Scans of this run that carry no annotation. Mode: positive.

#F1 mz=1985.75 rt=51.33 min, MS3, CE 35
**over 33%** 1977.474; 1969.536; 1947.686; 1955.924; 1916.543; 1946.092; 1981.685; 1887.934; 1957.198; 1980.330; 1979.273; 1938.356; 1866.120; 1814.937
**8 to 33%** 1970.675; 1895.100; 1982.636; 1892.131; 1899.878; 1920.313; 1971.358; 1872.051; 1850.055; 1973.628; 1974.730; 1960.579; 1951.601; 1944.630; 1966.105; 1924.221; 1929.050; 1867.574; 1812.976; 1869.981
**up to 8%** 1506.158; 1819.101

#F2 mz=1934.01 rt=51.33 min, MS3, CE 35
**over 33%** 1931.711; 1836.190; 1894.855
**8 to 33%** 1833.139; 1836.834; 1849.310; 1933.993; 1883.068; 1909.536; 1795.719; 1844.783; 1794.534; 1890.820; 1897.533; 1856.653; 1922.114; 1926.677; 1669.756; 1925.360
**up to 8%** 1884.402; 1749.687; 1854.803; 1829.560; 1908.007; 1804.628; 1066.162; 1781.434; 1904.952; 1688.016; 1923.806; 1753.666; 1540.939; 1815.083; 1920.762; 1868.995; 1890.220

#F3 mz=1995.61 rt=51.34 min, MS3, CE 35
**over 33%** 1954.713; 1979.596; 1945.526; 1974.023; 1987.941; 1977.218; 1990.536; 1986.233; 1910.607
**8 to 33%** 1992.445; 1984.076; 1883.058; 1820.033; 1953.403; 1922.418; 1983.375; 1946.275; 1961.549; 1936.741; 1970.825; 1928.205; 1975.071; 1935.575; 1855.499; 1969.197; 1887.353; 1993.197; 1966.836; 1968.023; 1932.194; 1914.736; 1939.516; 1890.357; 1971.747; 1957.592; 1965.869

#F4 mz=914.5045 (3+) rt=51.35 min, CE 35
**over 33%** 843.014; 653.359; 1057.651; 1044.935; 864.882; 1925.884; 1988.590
**8 to 33%** 1032.608; 970.387; 1993.595; 793.640; 1959.497; 1134.112; 1956.949; 1907.066; 1999.994; 1951.973; 1684.960; 1487.046; 1964.330; 1964.949; 1898.760; 1614.746; 1981.239; 1972.337; 810.352; 1948.446; 1909.245; 1968.263; 1255.672; 1296.787; 1953.364; 1156.573; 1902.114; 809.383; 1058.645

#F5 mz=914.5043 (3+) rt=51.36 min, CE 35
**over 33%** 1045.029; 1057.540; 653.385; 843.104; 864.913; 1032.638; 1134.290
**8 to 33%** 970.668; 1045.657; 1995.635; 1937.599; 475.306; 1058.628; 1614.848; 1931.343; 1684.903; 1156.496; 1939.951; 635.241; 1970.485; 1296.646; 933.545; 636.383
**up to 8%** 583.406; 1125.375; 654.508; 1984.937; 1880.279; 793.478; 1033.778; 960.642; 1036.053; 1290.839; 1992.360; 834.015; 891.284

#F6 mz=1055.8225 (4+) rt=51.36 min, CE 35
**over 33%** 1986.826; 1974.425; 1935.471; 1981.109; 1943.927; 1997.340
**8 to 33%** 1990.374; 1824.289; 1992.749; 1979.422; 1998.656; 1893.261; 1931.836; 1965.004; 1988.471; 1826.335; 1994.698; 1967.851
**up to 8%** 1951.104; 928.901; 1952.745; 1902.779; 1043.608; 1970.557; 1925.939; 1978.508; 1899.831; 1917.393; 1737.990; 1930.350; 1839.245; 1555.754; 1996.269; 1954.452; 1984.123; 1907.138

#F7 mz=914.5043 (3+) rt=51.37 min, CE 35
**over 33%** 1914.167; 1952.912; 1912.818; 1997.630; 1963.321; 1993.636; 1923.109; 1977.591
**8 to 33%** 1979.874; 1930.471; 1951.525; 1867.840; 1958.433; 1990.448; 1962.005; 1903.613; 1927.830; 1992.419; 1981.564; 1770.154; 1998.612; 1988.543; 1031.024; 1971.143; 1950.737; 1911.318; 1994.546; 1926.785; 1987.009; 1982.770; 1942.904; 1960.818; 1957.494; 1975.253; 1915.207
**up to 8%** 1057.557

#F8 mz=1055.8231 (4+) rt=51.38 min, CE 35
**over 33%** 1997.925; 1958.612; 1955.206; 1965.466; 1961.610
**8 to 33%** 1972.303; 1979.643; 1995.618; 1924.425; 1944.443; 1996.603; 1975.217; 1002.861; 1964.733; 1987.453; 1166.497; 1991.119; 1135.226; 1952.686; 1962.425; 1907.812; 1213.673; 1976.319; 960.795; 1848.808; 979.569; 1454.427; 1999.734; 1929.321; 1898.486
**up to 8%** 1063.644; 649.438; 1280.234; 1668.875; 1291.059; 713.851

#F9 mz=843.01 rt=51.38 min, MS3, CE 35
**over 33%** 653.542; 825.683; 771.241; 779.340
**8 to 33%** 820.140; 340.316; 566.149; 635.625; 617.108; 794.451; 625.467; 551.304; 735.472; 784.389; 828.905; 734.312; 777.386; 752.542; 776.059; 312.243
**up to 8%** 576.584

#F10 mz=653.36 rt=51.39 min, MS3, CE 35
**over 33%** 635.499; 636.442
**8 to 33%** 618.347; 522.076; 453.425
**up to 8%** 619.422; 425.515

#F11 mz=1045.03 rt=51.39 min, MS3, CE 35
**over 33%** 305.913; 352.927

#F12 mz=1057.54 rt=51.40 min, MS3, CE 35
**over 33%** 583.421; 908.661; 809.655; 455.311
**8 to 33%** 472.420; 453.295; 342.156; 926.646; 437.214; 1021.296; 890.667; 566.122; 1039.375; 585.250; 891.504
**up to 8%** 548.748; 791.208; 603.437; 880.606; 862.807; 358.493; 427.770; 305.974; 514.284; 792.610; 960.594; 338.259; 963.496; 555.219; 811.570; 696.368; 486.499; 452.187; 970.349; 791.916; 667.389

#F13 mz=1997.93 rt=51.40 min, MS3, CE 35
**over 33%** 1952.045; 1964.359; 1965.966; 1969.703; 1954.604; 1950.626
**8 to 33%** 1942.559; 1846.913; 1991.023; 1914.312; 1953.343; 1809.708; 1963.012; 1797.766; 1958.752; 1981.165; 1944.425; 1906.365; 1935.883; 1957.787; 1983.526; 1973.829; 1975.347; 1968.322; 1946.305; 1979.802; 1927.630; 1939.520; 1936.756
**up to 8%** 1960.531; 1932.238; 1990.086; 1931.548; 1992.474; 1988.131; 1929.107

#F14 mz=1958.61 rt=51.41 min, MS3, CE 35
**over 33%** 1927.233; 1924.382; 1949.308; 1955.916
**8 to 33%** 1908.192; 1870.021; 1954.593; 1935.753; 1829.700; 1904.841; 1886.494; 1920.832; 1939.547
**up to 8%** 1936.903; 1919.912; 1795.129; 1900.844; 1887.876; 1945.767; 1922.350; 1952.247; 1914.467; 1944.443; 1892.393; 1934.280; 1901.518; 1837.073; 1804.971; 1896.520; 1819.651

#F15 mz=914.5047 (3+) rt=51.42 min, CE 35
**over 33%** 864.764; 1044.959; 1057.550; 842.947; 1032.630; 653.476; 1134.046; 1971.006
**8 to 33%** 970.593; 1993.919; 1125.375; 1980.539; 1997.465; 1983.547; 1045.812; 1614.880; 475.371; 1036.042; 843.690; 1975.740
**up to 8%** 1948.535; 1684.908; 635.428; 725.422; 1134.716; 1937.652; 1953.380; 1922.646; 1296.842; 1915.601; 960.657; 834.391; 583.325; 1957.916; 1985.999; 1967.595

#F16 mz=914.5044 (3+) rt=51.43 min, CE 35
**over 33%** 843.108; 1057.604; 1045.076; 864.893; 653.397; 1032.637; 1134.216
**8 to 33%** 970.652; 1045.736; 1958.037; 1987.392; 1614.817; 635.450; 1156.611; 1058.642; 1991.023; 1033.608; 834.034; 1985.444
**up to 8%** 1967.565; 475.330; 1684.886; 1296.718; 858.864; 1070.360; 793.607; 960.539; 636.512; 654.460; 583.515; 891.546; 1036.024; 933.670; 865.857; 1964.877; 1999.406

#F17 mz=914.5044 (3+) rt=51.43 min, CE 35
**over 33%** 1995.429; 1997.215; 1966.002; 1957.910
**8 to 33%** 1925.960; 1968.192; 1999.565; 1973.915; 1916.402; 1951.718
**up to 8%** 1948.422; 1998.243; 1978.252; 1895.271; 1996.110; 1953.027; 1975.568; 1911.844; 1877.303; 1970.926; 893.277; 1969.934; 1988.654; 1962.618; 1981.663; 1920.891; 1949.518; 1963.454; 1992.853

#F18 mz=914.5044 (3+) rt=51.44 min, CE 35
**over 33%** 1057.590; 843.384; 865.003; 653.386; 1045.057; 1045.689; 1032.648; 1134.592; 1058.661
**8 to 33%** 971.164; 1033.703; 970.435; 654.489; 1133.984; 635.487; 793.632; 1614.873; 842.759; 475.358; 1973.706; 1954.397; 1907.051; 1156.576; 1297.090; 1036.219; 1863.514; 834.142; 933.641; 636.409; 1989.358; 1615.886; 1685.801; 859.069
**up to 8%** 1893.687; 865.717; 960.320

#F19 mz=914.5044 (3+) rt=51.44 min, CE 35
**over 33%** 1045.855; 1986.636; 865.414; 1057.691; 653.359; 843.252
**8 to 33%** 1058.643; 1033.614; 1032.559; 654.331; 1134.645; 1059.676; 844.049; 971.241; 1979.270; 1990.005; 475.429; 1912.730; 1034.804; 1135.426; 1991.347
**up to 8%** 834.671; 1044.979; 1157.640; 891.987; 1994.955; 1036.126; 1929.772; 961.728; 1952.135; 752.544; 1928.027; 1047.096; 1942.035; 960.662; 1158.713

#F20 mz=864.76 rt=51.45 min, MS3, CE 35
**over 33%** 653.622

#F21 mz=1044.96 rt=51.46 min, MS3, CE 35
**over 33%** 997.428

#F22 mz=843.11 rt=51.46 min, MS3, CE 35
**over 33%** 453.275; 653.378; 735.271; 760.473; 752.579; 816.732; 728.996; 829.316; 703.592; 525.383; 772.341; 638.466; 717.333; 786.287; 340.276; 818.297; 725.498
**8 to 33%** 824.632; 636.614; 635.004; 312.301; 799.676; 464.576; 749.946; 654.005; 635.734; 696.477; 454.324; 577.355; 787.094; 296.316; 621.253
**up to 8%** 527.373; 357.096; 617.997

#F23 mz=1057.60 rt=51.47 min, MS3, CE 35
**over 33%** 908.473; 583.573
**8 to 33%** 567.479; 880.735; 455.549; 582.958; 566.444; 809.299; 714.526; 1040.622; 472.408; 342.088
**up to 8%** 781.565; 453.189; 585.516; 555.393; 408.981; 892.108; 475.195; 602.978; 565.313; 680.542; 522.727; 457.350; 682.499; 791.165; 486.576; 425.742; 960.606; 538.511; 651.443

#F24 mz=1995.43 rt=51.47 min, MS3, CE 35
**over 33%** 1977.324; 1971.910; 1899.389
**8 to 33%** 1984.131; 1980.491; 1962.688; 1986.898; 1981.408; 1970.766; 1886.703; 1986.134; 1991.032; 1955.149
**up to 8%** 1982.162; 1906.019; 1894.705; 1988.979; 1843.806; 1992.763; 1943.356; 1787.157; 1937.346; 1904.483; 1913.049; 1953.399; 1951.746; 1910.436; 1978.277; 1740.056; 1888.677

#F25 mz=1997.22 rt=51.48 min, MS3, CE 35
**over 33%** 1934.070; 1969.137; 1990.338; 1973.443; 1925.386; 1962.431; 1939.690; 1986.172
**8 to 33%** 1834.422; 1987.263; 1974.453; 1861.536; 1971.038; 1963.670; 1886.276; 1890.478; 1980.222; 1854.189; 1899.198; 1983.409; 1993.947; 1924.415; 1897.055; 1893.614; 1975.204; 1720.747; 1993.045; 1982.764; 1992.188; 1910.360; 1960.264; 1859.894; 1863.870; 1948.533; 1911.536; 1968.253

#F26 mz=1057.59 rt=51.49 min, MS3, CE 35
**over 33%** 908.557; 583.381; 809.564
**8 to 33%** 453.078; 566.366; 791.622; 880.539; 565.491; 1039.687; 455.516; 960.886; 890.780
**up to 8%** 454.750; 603.296; 585.796; 555.526; 435.072; 891.626; 472.554; 792.589; 942.905; 425.025; 538.761; 475.467; 682.649; 647.361; 863.613

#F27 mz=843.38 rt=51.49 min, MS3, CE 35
**over 33%** 653.433
**8 to 33%** 825.111; 453.306; 742.958; 752.465; 777.711; 816.568; 734.404; 834.787; 635.245; 654.829; 340.298; 700.316; 454.691; 793.690; 566.355; 825.887; 644.064; 618.506; 786.603; 806.857
**up to 8%** 477.927; 794.608; 720.717; 782.602; 397.627; 341.260; 807.669; 787.342; 821.177; 784.562; 522.380; 391.124; 435.689; 322.264; 813.208

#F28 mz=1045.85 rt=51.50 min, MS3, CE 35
**over 33%** 1015.439; 640.700; 934.752
**8 to 33%** 971.120; 716.222; 362.241; 933.330

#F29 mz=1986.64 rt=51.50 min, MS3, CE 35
**over 33%** 1976.550; 1921.045; 1925.906; 1932.514; 1944.629; 1907.547; 1910.931; 1853.893; 1922.299
**8 to 33%** 1973.487; 1931.188; 1966.944; 1906.348; 1942.277; 1983.217; 1923.234; 1924.569; 1962.672; 1918.198; 1905.431; 1940.065; 1916.192; 1908.564; 1958.557
**up to 8%** 1940.709; 1969.430; 1806.836; 1928.819; 1877.161; 1889.216; 1835.700; 1964.429; 1935.814; 1912.084; 1649.374; 1951.025

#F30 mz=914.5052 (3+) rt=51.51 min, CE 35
**over 33%** 1971.454; 1045.070; 1057.568; 653.401; 864.763; 842.916; 1941.680; 1032.621; 1134.033
**8 to 33%** 970.447; 1684.859; 1615.123; 1998.247; 833.943; 1046.021; 1156.598; 635.617; 1977.147; 793.392; 843.729; 475.305; 960.547; 933.617; 1985.560; 1984.576; 1956.280; 891.414; 1255.602
**up to 8%** 1993.382; 1069.966; 1614.508; 1013.663; 1927.282; 1945.901; 1997.042; 1960.888

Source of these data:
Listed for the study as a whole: food metagenome, blank sample
Mass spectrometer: LTQ-FT (Thermo Fisher Scientific)
Sample: organism: food metagenome; food: Yogurt
Project: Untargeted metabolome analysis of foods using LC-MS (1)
